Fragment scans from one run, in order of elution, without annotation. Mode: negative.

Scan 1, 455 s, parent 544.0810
78.9604 11
85.0259 4
96.0112 53
96.9677 4
96.9760 4
102.0555 11
112.0389 4
127.0522 19
128.0345 100
145.0615 4
146.0447 18
155.0433 30
158.9270 4
169.0564 4
182.0454 4
226.0316 4
241.0088 7
300.0485 66
338.9737 4

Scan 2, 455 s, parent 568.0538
78.9579 13
80.9645 6
96.9636 4
96.9719 4
158.9234 2
211.0140 2
213.0047 2
240.9957 2
241.0110 5
243.0155 2
244.0154 4
272.9614 2
273.9651 2
274.9592 2
280.0244 2
282.0242 2
300.0436 2
305.0220 2
320.9729 5
322.9825 5
323.0304 46
323.9984 5
324.0313 87
325.0388 62
326.0326 86
327.0381 2
384.9832 5
385.9654 2
385.9930 5
386.9819 4
387.9915 9
402.9854 2
404.9991 5
406.0093 6
470.0866 4
568.0599 100

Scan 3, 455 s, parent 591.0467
78.9566 8
158.9216 4
211.0017 4
240.9324 4
266.9910 4
272.9544 4
300.0412 11
305.0220 4
312.9355 4
312.9554 8
323.0254 100
324.0338 8
326.0351 4
346.9650 4
347.0514 4
349.0148 8
352.9662 8
360.9543 4
384.9832 11
402.9883 4
406.9555 4
410.9649 8
410.9763 4
423.9672 4
424.9688 8
466.9843 4
467.0146 4
478.9815 4
508.0144 4
544.0063 8
568.0365 4
568.0499 8
573.0407 11
587.0202 46
588.0420 4
591.0477 21

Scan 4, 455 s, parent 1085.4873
158.9270 1
211.0017 1
259.0155 1
323.0279 20
324.0338 2
384.9860 2
402.9770 3
402.9995 5
403.0644 2
483.0216 2
485.0589 2
485.0930 2
565.0064 2
565.0465 7
566.0322 1
727.0355 2
727.1075 25
728.0740 1
728.1005 2
728.1422 1
778.4127 1
796.4158 1
813.4502 2
893.3996 1
970.4749 1
1049.4592 1
1067.4155 2
1067.4845 8
1068.4534 2
1068.4810 2
1068.5222 1
1082.0549 1
1082.0918 1
1083.1044 1
1085.5011 100

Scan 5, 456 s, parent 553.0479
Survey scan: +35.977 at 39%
78.9592 5
96.9650 3
211.0038 6
228.9989 3
229.0180 3
280.0197 6
282.0361 2
300.0486 11
323.0229 100
323.0608 2
324.0339 5
378.0862 2
455.0584 2
516.9722 2

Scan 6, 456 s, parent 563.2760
78.9592 10
96.9705 18
111.0195 7
148.9595 2
158.9235 13
176.9308 7
208.9941 2
210.9957 2
220.9775 2
229.0074 5
238.8911 5
238.9931 5
241.0067 32
242.0199 5
259.0156 2
260.9527 5
272.9568 7
280.0244 5
282.0432 5
290.9666 5
303.0767 2
305.0099 5
318.9497 5
321.0435 7
322.0489 2
323.0229 100
324.0314 10
324.0491 5
338.9842 17
339.0049 7
341.9814 2
384.9834 38
402.9912 57
403.9847 5
404.0017 5
464.9583 10

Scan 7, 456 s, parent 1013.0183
300.0486 53
323.0229 18
323.0406 18
324.0187 35
402.9912 35
444.0946 18
526.1015 18
526.9237 35
561.8680 18
565.0300 35
565.0600 35
606.0705 18
606.0947 18
688.9040 18
688.9520 71
688.9778 88
689.9629 18
689.9924 18
768.0626 18
768.0860 35
768.1249 88
768.1716 53
768.9274 18
769.1456 35
770.9236 18
770.9860 71
771.0211 35
771.0367 18
850.9102 35
850.9553 100
901.0728 18
915.0074 18
915.0414 18
1009.8111 18

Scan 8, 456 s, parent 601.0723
78.9579 7
96.9636 1
96.9719 2
199.0023 2
300.0461 100
301.0546 2
377.9960 1
380.0121 2

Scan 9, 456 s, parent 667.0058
111.0225 10
320.9856 10
323.0331 62
342.9591 29
343.0424 10
343.9878 19
346.0497 10
364.9940 19
382.9706 19
383.0009 73
383.9970 10
384.9834 29
385.9793 10
390.9449 10
401.0078 10
402.9969 70
406.9556 10
422.9264 19
424.9777 76
443.0381 10
444.9656 19
445.9413 10
445.9591 10
470.9310 10
486.9146 10
504.9409 38
504.9598 19
588.9694 19
588.9864 19
624.9962 19
625.0418 19
630.9893 19
643.0293 19
649.0042 19
649.0329 29
666.9969 100

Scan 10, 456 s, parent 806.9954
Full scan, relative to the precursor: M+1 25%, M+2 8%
401.7454 2
402.9940 100
403.9960 3
482.9601 6
645.0333 1
806.9990 3

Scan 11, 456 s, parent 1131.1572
402.9997 14
565.0467 100
566.0425 6
566.0892 2
727.1039 4
806.9791 2
807.0190 3
889.0624 3
889.0959 4
890.0724 2
969.0443 32
970.0375 4
970.0768 3
1127.5479 2

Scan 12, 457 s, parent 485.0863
78.9603 23
96.9703 11
111.0238 5
120.9734 2
138.9831 7
150.9846 2
160.9347 4
164.0333 2
174.9809 2
192.9944 5
211.0055 5
211.0198 4
241.0150 36
243.0414 2
259.0287 7
280.0334 4
301.0419 2
313.0469 4
323.0350 49
324.0283 2
365.0149 2
365.0497 11
365.0605 4
373.0614 5
440.6921 2
442.0855 7
448.9753 2
467.0869 5
467.1111 2
485.0891 100

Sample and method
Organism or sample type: Homo sapiens
Mass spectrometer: ABI Sciex 6600 TripleTOF
Run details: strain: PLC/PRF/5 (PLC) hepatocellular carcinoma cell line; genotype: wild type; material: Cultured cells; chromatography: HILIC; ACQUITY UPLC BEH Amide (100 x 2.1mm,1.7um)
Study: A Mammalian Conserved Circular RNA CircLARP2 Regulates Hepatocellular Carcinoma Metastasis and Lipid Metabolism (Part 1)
